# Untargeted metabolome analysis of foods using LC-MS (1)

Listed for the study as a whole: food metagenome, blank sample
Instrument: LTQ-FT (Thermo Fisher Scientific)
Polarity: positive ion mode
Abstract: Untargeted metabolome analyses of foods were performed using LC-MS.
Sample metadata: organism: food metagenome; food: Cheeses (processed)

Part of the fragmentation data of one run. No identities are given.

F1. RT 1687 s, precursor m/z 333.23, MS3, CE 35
129.063 <159>
141.128 <46>
169.159 <48>
186.071 <999>
297.347 <66>
298.173 <372>
315.216 <218>

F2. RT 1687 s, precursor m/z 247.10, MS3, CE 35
219.107 <999>

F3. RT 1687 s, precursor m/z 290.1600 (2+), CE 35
219.119 <234>
247.011 <544>
333.184 <999>
334.295 <52>
480.267 <463>
481.349 <52>

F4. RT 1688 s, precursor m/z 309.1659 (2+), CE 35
173.026 <104>
200.993 <353>
300.272 <185>
417.336 <999>
418.439 <76>
546.400 <70>

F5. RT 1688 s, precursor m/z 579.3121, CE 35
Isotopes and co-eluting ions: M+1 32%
186.141 <545>
219.014 <56>
247.027 <136>
276.195 <156>
304.165 <166>
333.204 <999>
343.227 <149>
414.410 <207>
432.229 <781>
450.425 <91>
480.359 <312>
529.542 <66>
543.687 <95>
544.481 <297>
561.432 <441>

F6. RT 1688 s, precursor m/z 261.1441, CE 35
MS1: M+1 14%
243.088 <999>

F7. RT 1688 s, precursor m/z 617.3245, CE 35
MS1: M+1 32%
288.279 <108>
304.275 <85>
417.326 <999>
486.370 <115>
504.370 <484>
582.502 <85>
599.333 <53>
600.377 <72>

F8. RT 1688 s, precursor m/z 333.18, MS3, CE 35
129.062 <196>
169.036 <85>
186.119 <999>
297.391 <77>
298.257 <398>
315.237 <204>

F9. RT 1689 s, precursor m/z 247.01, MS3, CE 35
219.129 <999>

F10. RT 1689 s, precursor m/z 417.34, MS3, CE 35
251.120 <65>
269.181 <166>
286.276 <419>
288.235 <999>
304.203 <993>
365.295 <57>
382.307 <182>
399.344 <473>
400.388 <212>

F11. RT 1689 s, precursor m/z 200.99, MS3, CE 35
173.026 <999>
183.942 <212>

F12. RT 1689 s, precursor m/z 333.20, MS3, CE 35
129.119 <557>
140.963 <47>
168.329 <50>
169.129 <90>
186.083 <999>
240.391 <43>
288.414 <48>
298.000 <851>
314.603 <42>
315.280 <318>

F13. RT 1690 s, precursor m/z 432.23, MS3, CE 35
129.074 <77>
186.113 <999>
219.135 <102>
247.070 <143>
304.095 <238>
414.306 <525>

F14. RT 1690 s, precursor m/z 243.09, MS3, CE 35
131.970 <118>
197.024 <999>
225.032 <736>

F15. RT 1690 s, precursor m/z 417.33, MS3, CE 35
269.216 <154>
286.153 <524>
287.257 <52>
288.316 <999>
304.240 <914>
339.396 <41>
382.336 <200>
399.352 <566>
400.367 <167>

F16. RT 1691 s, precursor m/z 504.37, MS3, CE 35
175.118 <47>
286.123 <57>
287.199 <67>
304.195 <999>
469.400 <103>
486.298 <76>
487.199 <103>

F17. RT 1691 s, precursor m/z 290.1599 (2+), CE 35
219.069 <226>
247.007 <522>
333.201 <999>
334.287 <66>
480.325 <462>
481.441 <56>

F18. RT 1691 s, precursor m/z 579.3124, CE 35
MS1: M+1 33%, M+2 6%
186.125 <632>
219.122 <71>
247.007 <158>
276.181 <134>
298.243 <54>
304.260 <261>
333.224 <999>
343.382 <163>
414.321 <256>
432.238 <918>
433.352 <46>
450.214 <92>
480.395 <189>
543.415 <122>
544.440 <374>
561.350 <558>
562.306 <64>

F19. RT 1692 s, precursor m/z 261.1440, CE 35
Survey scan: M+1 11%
243.124 <999>

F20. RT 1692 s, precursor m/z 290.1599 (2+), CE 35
219.059 <227>
247.021 <513>
248.075 <73>
333.235 <999>
334.212 <123>
480.330 <401>
481.431 <97>

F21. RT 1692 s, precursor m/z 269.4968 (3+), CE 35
247.043 <42>
280.822 <220>
354.420 <999>

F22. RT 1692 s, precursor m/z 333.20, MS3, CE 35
129.061 <189>
140.985 <50>
169.088 <88>
186.040 <999>
297.264 <69>
298.183 <455>
315.203 <218>

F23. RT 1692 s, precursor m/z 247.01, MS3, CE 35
219.145 <999>

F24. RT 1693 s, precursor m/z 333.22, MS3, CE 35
129.014 <320>
167.798 <47>
169.104 <108>
178.759 <40>
186.110 <999>
204.212 <81>
288.492 <71>
298.060 <302>
315.316 <355>

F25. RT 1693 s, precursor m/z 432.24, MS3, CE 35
129.112 <196>
186.102 <999>
246.810 <255>
304.256 <399>
333.209 <114>
414.381 <571>

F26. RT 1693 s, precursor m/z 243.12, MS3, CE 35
132.026 <124>
197.110 <999>
225.041 <690>

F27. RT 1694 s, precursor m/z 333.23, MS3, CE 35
128.982 <243>
169.038 <75>
186.040 <999>
297.267 <96>
298.178 <415>
315.207 <264>

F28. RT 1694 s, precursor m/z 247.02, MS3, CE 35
219.150 <999>

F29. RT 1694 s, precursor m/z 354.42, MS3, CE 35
117.909 <47>
120.013 <82>
128.956 <54>
177.079 <49>
219.187 <112>
246.290 <43>
247.055 <80>
258.171 <50>
281.164 <79>
287.075 <41>
295.732 <399>
304.817 <479>
305.549 <62>
331.542 <153>
333.236 <46>
336.475 <272>
345.473 <999>
346.312 <158>

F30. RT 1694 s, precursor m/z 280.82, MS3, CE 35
129.087 <209>
169.214 <77>
186.116 <240>
231.144 <130>
250.277 <41>
254.382 <173>
257.831 <278>
262.962 <219>
272.135 <999>
272.825 <141>
